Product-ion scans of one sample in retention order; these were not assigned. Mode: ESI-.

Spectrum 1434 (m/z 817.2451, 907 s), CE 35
377.1225	50
475.0110	72
567.1263	115
645.2460	999
683.4630	91
713.1269	71
718.8930	89
772.2935	36
798.3869	41

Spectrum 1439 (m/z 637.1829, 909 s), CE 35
190.9001	103
295.1971	999
357.2363	97
474.9933	97
501.4176	82
503.2439	975
520.7739	99
539.1558	195
549.2409	61
619.0102	70

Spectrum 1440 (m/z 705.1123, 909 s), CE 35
258.9943	94
303.0598	87
345.1034	113
362.9738	999
512.1754	51
513.1031	215
570.9685	240
605.2823	122
606.9935	66
616.3475	43

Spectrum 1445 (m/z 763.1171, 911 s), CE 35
317.1394	44
347.8796	83
369.1098	54
421.1308	999
445.1544	50
545.3105	40
589.0560	60
594.9500	65
664.3588	127
742.7888	92

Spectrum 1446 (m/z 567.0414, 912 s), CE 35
325.0859	999
404.9915	33

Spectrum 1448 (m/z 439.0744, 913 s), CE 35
191.0643	688
259.0927	999
276.2602	177
304.9868	550
309.1151	113
335.1215	763
341.0748	830
348.9140	295
395.4153	129
421.0804	463

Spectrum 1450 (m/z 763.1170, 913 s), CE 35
259.0662	95
271.0983	48
288.9181	56
316.6654	114
317.2724	76
420.9429	999
571.9227	61
612.6397	50
643.0937	48
647.1514	48

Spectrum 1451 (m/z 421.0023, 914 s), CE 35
191.0076	999
317.1080	79
403.2032	31

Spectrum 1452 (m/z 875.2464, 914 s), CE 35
532.9858	374
645.1995	999
664.9134	156

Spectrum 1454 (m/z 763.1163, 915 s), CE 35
288.8161	156
317.3224	185
358.7257	98
384.3991	132
420.9334	999
591.0775	165
647.0174	112
662.8347	224
665.1030	93
684.2786	107

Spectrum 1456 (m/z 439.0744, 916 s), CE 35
191.1175	908
215.1307	132
259.0394	623
277.1140	386
305.1268	730
309.1054	229
335.0021	697
341.2174	734
394.8460	131
421.0758	999

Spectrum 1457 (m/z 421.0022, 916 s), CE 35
190.9956	999
317.0381	36
403.1136	53

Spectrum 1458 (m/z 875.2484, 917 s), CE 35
406.9484	196
532.8210	119
645.2201	999
700.6973	195
775.4822	108
777.0147	216
814.9457	215

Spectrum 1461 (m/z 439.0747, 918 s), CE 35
191.0918	469
230.9299	132
258.9487	237
276.9840	140
305.0599	184
316.7413	189
333.9519	154
334.9624	999
341.0552	437
421.2301	249

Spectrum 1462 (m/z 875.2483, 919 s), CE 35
514.9264	561
539.1679	999
682.9398	553
683.6230	222
770.6567	144
856.8967	343

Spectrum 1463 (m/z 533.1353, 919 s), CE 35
191.0420	999
192.0803	673
237.9416	67
253.9159	43
274.0186	35
341.9169	62
436.0198	438

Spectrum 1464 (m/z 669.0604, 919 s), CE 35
191.1038	366
309.3071	93
326.8618	999
413.3195	136
463.3710	75
476.1736	147
477.0182	681
497.1404	123
506.5300	99
650.6092	82

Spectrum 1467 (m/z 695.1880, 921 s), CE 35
352.9945	771
383.2506	240
503.0253	864
505.3154	370
561.1439	281
591.0694	999
630.8023	419
650.9493	275
676.9151	505
678.3733	404

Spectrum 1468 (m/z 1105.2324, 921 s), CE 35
762.8130	269
912.5834	999
1086.2053	807

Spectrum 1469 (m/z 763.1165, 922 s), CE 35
330.9215	182
421.1036	777
422.1531	584
664.2891	999
666.2352	371
717.7844	256
720.0496	199
720.7244	218
746.2103	368
746.8649	237

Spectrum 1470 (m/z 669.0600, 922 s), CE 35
190.9189	294
326.9451	999
475.3619	141
476.4001	49
477.0204	490
492.9885	54
571.1306	205
581.1587	47
609.2787	50
651.3757	57

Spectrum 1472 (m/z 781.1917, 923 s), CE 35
247.1144	41
334.8546	103
358.9888	36
420.8824	40
438.9946	999
588.9875	180
645.1905	160
720.9780	86

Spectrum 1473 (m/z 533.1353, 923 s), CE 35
191.0109	999
192.0284	384
238.0064	101
341.9249	228
417.9723	37
435.2197	90
435.9034	552
490.0706	67
506.9297	49
515.9210	43

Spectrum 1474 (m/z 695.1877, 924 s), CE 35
308.9964	747
352.9432	605
429.0786	367
457.2888	304
502.7878	999
509.2130	322
547.2582	233
590.7067	865
596.9016	835

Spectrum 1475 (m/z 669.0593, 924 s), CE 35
190.9410	142
300.1762	119
326.8956	999
474.9128	154
476.9612	565
493.2150	70
522.5456	142
545.0311	100
582.5333	68
650.6854	64

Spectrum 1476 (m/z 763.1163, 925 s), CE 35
421.1270	610
422.0639	584
543.9475	502
572.7073	294
660.7787	999
703.1197	885

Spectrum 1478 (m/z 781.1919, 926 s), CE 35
334.7106	383
359.1339	99
377.1129	41
436.9606	212
439.0391	999
494.7171	72
543.1567	45
588.9711	209
721.0219	85
735.0552	54

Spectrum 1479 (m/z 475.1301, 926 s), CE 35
133.0966	49
259.0216	33
341.1137	146
370.9458	311
385.1319	75
394.9043	45
412.9240	336
430.8610	64
456.8937	999

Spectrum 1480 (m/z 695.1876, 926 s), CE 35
350.7883	143
352.9205	999
359.4126	204
464.9405	234
503.0292	914
590.7943	249
597.3813	201
631.1710	744
648.4702	311

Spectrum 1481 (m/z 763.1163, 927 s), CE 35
420.7282	999
421.8925	701
431.1071	479
503.7980	251
572.8954	224
676.7505	267
741.4479	329

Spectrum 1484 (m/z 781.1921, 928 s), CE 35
334.9780	106
438.9198	999
533.0880	38
571.2182	35
588.9168	62
645.5126	117

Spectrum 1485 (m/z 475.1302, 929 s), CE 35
191.0531	31
340.9392	118
371.0067	336
394.9599	45
412.9685	249
456.9919	999

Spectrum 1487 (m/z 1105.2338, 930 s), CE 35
1086.1670	999

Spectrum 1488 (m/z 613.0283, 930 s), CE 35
403.0319	45
421.0406	999

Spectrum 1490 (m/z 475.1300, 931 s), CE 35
341.0072	187
367.7606	37
370.8948	377
377.4456	55
384.8015	35
394.8048	81
413.0673	333
431.0219	76
438.9749	79
456.8569	999

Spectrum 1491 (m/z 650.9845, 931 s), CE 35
458.9971	999

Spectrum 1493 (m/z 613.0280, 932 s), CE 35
403.0058	44
421.0213	999

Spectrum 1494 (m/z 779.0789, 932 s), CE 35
245.1065	76
400.7341	81
436.8867	999
496.9547	112
547.2972	135
585.7968	76
587.0931	435
645.8781	107
719.0499	251
747.4231	219

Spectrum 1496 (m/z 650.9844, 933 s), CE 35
459.0438	999

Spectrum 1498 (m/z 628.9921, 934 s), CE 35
436.9948	999
524.6671	47

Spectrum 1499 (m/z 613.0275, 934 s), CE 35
402.8727	32
421.0097	999

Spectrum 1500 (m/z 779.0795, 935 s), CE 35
228.9551	44
314.7570	50
332.7947	216
437.0500	999
515.1388	44
585.8889	38
586.9616	537
625.1370	82
681.0090	59
737.2526	41

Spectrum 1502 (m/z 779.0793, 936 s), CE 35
315.1250	58
333.0605	246
391.6725	113
437.0119	999
488.6930	52
548.9962	210
587.0459	500
605.5456	52
646.2714	130
715.0319	74

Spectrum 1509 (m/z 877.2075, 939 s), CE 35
646.7228	999
647.5052	710
685.2366	931

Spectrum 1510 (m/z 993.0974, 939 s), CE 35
677.0594	907
975.3369	999

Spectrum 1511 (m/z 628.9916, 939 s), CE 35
229.1133	31
436.9658	999
471.8170	34
524.9618	76
552.8980	38

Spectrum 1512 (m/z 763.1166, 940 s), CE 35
393.2765	366
421.4212	845
535.1333	260
572.6614	999
573.4901	884
649.2078	425
660.8445	420

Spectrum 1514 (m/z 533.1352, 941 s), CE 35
191.0629	999
434.9753	34

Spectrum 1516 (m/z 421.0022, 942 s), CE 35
190.9896	999
192.0849	769
316.9825	32
317.9585	48
402.8722	49
404.1372	61

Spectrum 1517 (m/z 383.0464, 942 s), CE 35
191.1330	159
267.2366	261
277.1699	48
323.1533	199
335.1753	60
339.0574	201
341.2400	999
347.0888	197
365.2069	738

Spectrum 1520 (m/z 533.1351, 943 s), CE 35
191.0638	999

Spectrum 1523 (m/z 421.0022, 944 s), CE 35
191.0058	999
192.0439	737
317.9830	33

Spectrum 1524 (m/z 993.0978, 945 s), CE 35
975.2124	999

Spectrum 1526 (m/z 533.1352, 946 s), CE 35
191.1005	999

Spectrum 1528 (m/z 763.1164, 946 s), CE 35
317.0615	41
421.0443	999
662.1204	34
664.5615	146
726.2997	49
732.6934	63

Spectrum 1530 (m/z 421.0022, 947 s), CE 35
191.0941	999
192.0101	750
318.0314	50
404.0559	76

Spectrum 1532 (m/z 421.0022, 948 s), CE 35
190.9960	999
316.9600	32
403.0180	41

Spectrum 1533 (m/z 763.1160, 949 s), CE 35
213.1709	48
255.3056	51
316.9646	36
377.0125	82
421.1033	999
467.1046	39
571.1179	76
663.2331	61
718.4374	61

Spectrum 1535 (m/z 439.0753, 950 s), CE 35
191.0840	784
202.9609	156
231.0660	133
258.8929	182
333.0010	200
334.2220	564
334.9711	999
341.0066	417
402.8915	200
420.9254	758

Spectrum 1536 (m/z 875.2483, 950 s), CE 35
563.0615	198
643.2172	537
645.0743	337
683.1362	227
856.9266	999

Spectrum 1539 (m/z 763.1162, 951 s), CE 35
254.9832	90
273.1176	65
299.1619	33
377.1795	41
402.7563	57
421.0446	999
480.2418	87
589.0519	79
628.8961	32
664.4623	132

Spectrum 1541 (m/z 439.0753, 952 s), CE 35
191.0467	301
230.9927	191
258.9817	85
311.2009	83
317.0615	340
333.1062	238
334.1343	168
334.9486	999
341.1933	212
420.9319	920

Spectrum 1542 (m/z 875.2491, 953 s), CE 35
645.1929	486
682.5878	999
683.4344	885
777.0533	826

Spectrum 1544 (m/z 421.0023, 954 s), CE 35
191.0212	999
402.9574	38

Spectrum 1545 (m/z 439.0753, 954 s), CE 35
191.0986	472
231.0192	255
259.0977	371
277.1447	123
332.8857	114
334.1352	196
334.9089	999
341.1804	216
402.4863	142
421.1713	684

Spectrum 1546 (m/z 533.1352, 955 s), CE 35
191.1540	999
192.1644	374
238.0960	39
253.9292	82
324.1860	39
341.9270	644
435.8777	797
441.6921	35
467.8511	30
516.7130	51

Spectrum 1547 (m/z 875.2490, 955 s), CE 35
386.2573	244
485.9352	353
533.2659	999
645.3762	759
777.3624	262

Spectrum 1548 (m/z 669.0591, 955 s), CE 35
191.2096	39
222.8859	51
326.9482	571
459.3087	59
476.2081	201
477.0695	999
544.7338	37
565.2045	70
650.4879	36

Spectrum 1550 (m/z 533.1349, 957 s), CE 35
191.0234	999
192.0764	314
252.2020	47
254.0996	70
297.9667	44
341.8662	702
402.1304	37
435.8795	845
515.7817	32
517.2004	76

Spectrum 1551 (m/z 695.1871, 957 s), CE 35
353.0743	719
459.0417	999
504.8339	388
521.0192	598
556.6039	763
561.2480	633
676.9885	495

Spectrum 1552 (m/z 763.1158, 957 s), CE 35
316.8671	350
377.2679	415
405.8093	298
420.8274	374
422.2020	999
571.6979	178
572.8867	341
660.8668	643

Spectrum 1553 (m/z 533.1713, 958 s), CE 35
191.1098	999

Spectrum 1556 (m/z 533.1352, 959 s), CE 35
189.1573	54
191.0604	645
192.1229	360
254.0087	36
341.3425	232
342.1552	85
435.4139	150
436.1417	999
457.3203	62
501.8893	68

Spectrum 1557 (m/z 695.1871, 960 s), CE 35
353.1252	999
361.9381	412
464.7604	293
503.9976	230
521.2134	594
590.6732	389
597.0073	460
648.9642	199
663.1962	316

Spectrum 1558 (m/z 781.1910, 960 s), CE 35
231.0190	66
291.1616	67
334.9977	122
421.1537	173
437.0456	79
439.0487	999
483.1148	121
588.9539	43

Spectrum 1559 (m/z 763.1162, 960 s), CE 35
359.0452	599
421.1843	814
421.8175	794
422.4924	999
666.2729	569

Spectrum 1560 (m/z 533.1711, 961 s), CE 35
191.0083	999

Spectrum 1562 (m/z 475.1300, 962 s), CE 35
132.9163	92
341.1081	97
371.0081	136
386.9098	44
412.9197	189
431.0807	70
456.9584	999

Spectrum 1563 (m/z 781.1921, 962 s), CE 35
332.8223	36
334.8661	257
403.1763	109
420.9400	147
428.7770	40
436.9507	108
439.0771	999
518.6939	32
588.9042	146
647.0555	150

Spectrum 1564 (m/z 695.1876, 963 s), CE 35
353.2901	999
459.0745	160
486.8105	231
503.2202	759
512.8042	469
560.8583	501
630.9465	295
677.3086	119

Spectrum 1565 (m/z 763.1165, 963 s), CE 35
360.0635	206
379.9255	114
421.4417	999
422.1028	226
445.1776	104
497.3179	270
498.0980	431
631.7245	131

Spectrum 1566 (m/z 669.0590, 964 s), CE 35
191.1575	166
326.9175	999
373.1125	217
474.9049	150
477.0312	886
493.0393	174
520.6111	78
571.1230	53
623.2272	182
632.5834	78

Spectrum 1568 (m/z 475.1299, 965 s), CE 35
191.0362	37
340.2691	36
341.0890	101
370.9777	262
385.1481	95
394.9573	45
412.9964	259
430.9658	38
438.9631	44
456.9152	999

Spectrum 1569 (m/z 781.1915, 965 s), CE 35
262.9140	43
317.1156	71
351.1728	55
421.1046	128
436.7284	136
437.8495	106
438.9545	999
458.9746	44
551.0927	64
649.6495	70

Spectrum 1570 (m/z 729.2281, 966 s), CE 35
386.9979	999
595.1313	42
638.4424	61

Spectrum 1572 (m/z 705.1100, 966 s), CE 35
259.0837	86
350.9087	94
363.0739	631
445.1489	51
512.9835	999
685.3141	38

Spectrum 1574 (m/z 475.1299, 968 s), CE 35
133.0657	43
341.2100	39
371.0384	158
384.9373	56
394.8972	72
412.9457	174
430.8337	40
439.0618	42
457.0359	999

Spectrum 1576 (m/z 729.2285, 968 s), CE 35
343.0880	153
385.2772	202
386.8878	999
497.1667	114
594.7835	251
630.9967	97

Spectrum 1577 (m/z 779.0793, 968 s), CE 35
332.9940	670
425.0195	347
436.8282	999
587.3961	393
625.6311	201
643.4658	189
646.3690	429
681.0290	677
719.1249	180
729.2034	139

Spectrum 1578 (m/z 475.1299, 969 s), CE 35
238.1013	277
324.1011	262
342.0110	459
371.9803	359
386.0198	192
413.9550	209
433.0503	456
439.7336	345
457.7659	999
458.3899	249

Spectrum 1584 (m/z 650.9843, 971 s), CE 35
459.0370	999

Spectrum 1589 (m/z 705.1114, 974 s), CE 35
259.1492	155
302.8145	48
363.0345	277
512.1882	98
512.8284	999
531.1420	48
640.4001	66
660.4393	166
674.7047	57
686.8964	43

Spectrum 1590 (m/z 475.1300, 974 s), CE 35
297.8640	142
325.2218	168
342.0439	243
372.1504	415
378.2871	163
385.9656	151
413.9461	313
431.7957	264
440.2935	225
457.8828	999

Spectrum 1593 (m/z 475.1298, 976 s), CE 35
341.8835	79
369.8308	163
371.7824	84
376.2561	81
385.4698	38
388.0500	35
388.8984	56
413.8534	239
431.9188	228
457.9087	999

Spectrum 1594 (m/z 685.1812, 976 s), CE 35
303.2925	38
321.1092	41
342.8863	95
344.9829	59
521.0514	172
539.1442	55
581.2659	109
625.1917	139
667.1068	999

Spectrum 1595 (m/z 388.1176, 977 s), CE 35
341.1505	80
342.2194	999

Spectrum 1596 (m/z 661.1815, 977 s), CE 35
453.1995	124
471.2266	801
513.2253	162
567.2352	188
569.2853	71
585.1783	471
601.2503	111
619.2214	188
629.2640	999
643.2351	209

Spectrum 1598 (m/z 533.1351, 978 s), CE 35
191.1407	999

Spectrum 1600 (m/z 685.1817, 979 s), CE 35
303.0003	54
320.9790	98
342.9282	110
344.9325	55
363.1135	41
521.2628	203
539.0635	75
581.2338	145
625.1638	126
667.1536	999

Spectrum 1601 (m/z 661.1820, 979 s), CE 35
411.2299	80
471.2659	617
495.3259	60
513.1954	213
567.3895	113
585.2350	324
601.2246	109
619.0630	96
629.1924	999
643.2108	344

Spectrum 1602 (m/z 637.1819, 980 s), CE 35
191.0114	169
295.2610	194
444.8305	999
461.2275	175
475.3331	56
488.6597	298
503.1863	208
618.1887	139

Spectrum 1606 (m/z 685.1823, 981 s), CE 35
303.1953	74
321.2195	51
342.9875	148
345.0032	50
363.0188	53
521.1189	215
539.0298	63
581.2227	195
625.1548	115
667.1977	999

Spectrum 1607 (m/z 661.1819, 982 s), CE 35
435.3304	63
453.1777	93
471.1652	644
513.1995	222
567.0887	163
585.2509	485
601.3631	103
619.1942	71
629.2053	999
643.1340	233

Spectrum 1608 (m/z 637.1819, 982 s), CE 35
295.1032	460
444.3528	478
445.1115	999
461.1012	83
488.9719	89
503.0381	841
533.2053	135
591.0652	237
591.9091	154
619.0700	269

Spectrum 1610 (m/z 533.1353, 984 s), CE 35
191.0847	999

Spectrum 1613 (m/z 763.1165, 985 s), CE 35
273.1585	104
316.0977	153
316.7065	37
420.9828	999
476.9574	46
571.2604	98
587.3510	71
591.6091	234
627.9017	68
701.2560	46

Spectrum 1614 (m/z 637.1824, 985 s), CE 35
274.7357	126
295.1411	999
330.2789	347
343.0128	126
444.4463	118
445.1058	410
461.3688	118
465.3130	238
503.2128	310
539.1927	180

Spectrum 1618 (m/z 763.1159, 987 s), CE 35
421.0849	999
453.2740	110
496.9639	59
553.1042	198
554.8229	125
591.2816	441
628.7070	110
665.0107	141
672.8310	78
744.9603	109

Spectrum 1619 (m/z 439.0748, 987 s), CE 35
191.1188	140
230.9636	143
245.1439	71
259.1796	66
305.0583	999
334.9412	458
341.0795	76
375.1051	48
377.0884	149
421.0321	132

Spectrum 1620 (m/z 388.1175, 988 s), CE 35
341.0223	65
342.1826	999

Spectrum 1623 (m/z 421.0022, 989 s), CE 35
191.0294	999
317.0840	73
403.0523	69

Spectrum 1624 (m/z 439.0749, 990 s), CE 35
190.9577	83
277.0116	72
305.0454	999
321.1337	97
334.9940	424
341.1343	169
351.1855	30
378.9879	52
393.1324	64
421.1372	112

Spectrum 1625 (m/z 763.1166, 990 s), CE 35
402.7267	222
420.8657	999
542.8550	140
591.1579	89

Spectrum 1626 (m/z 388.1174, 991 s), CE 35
341.1626	141
342.2298	999

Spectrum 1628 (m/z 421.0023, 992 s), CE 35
190.9577	999
317.0931	89
403.0914	75

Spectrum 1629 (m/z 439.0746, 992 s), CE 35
191.1263	69
245.2443	33
258.9577	47
305.0034	999
314.0959	33
334.8240	277
341.0893	47
376.8806	104
395.2153	88
421.0553	101

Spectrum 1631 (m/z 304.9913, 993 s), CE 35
114.9994	52
133.0976	999
244.9582	160

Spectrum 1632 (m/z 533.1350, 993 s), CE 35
191.1004	999
191.8780	611
297.6742	39
342.0488	267
343.7962	46
357.9103	300
400.0022	69
435.9764	643
443.8655	61
516.7829	83

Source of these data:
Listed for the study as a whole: Petroselinum crispum, blank sample
MS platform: LTQ-FT (Thermo Fisher Scientific)
Run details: tissue: shoot; treatment: greenhouse grown, 15N labeled; cultivar: Paramount
Title: LC-MS analysis of parsley
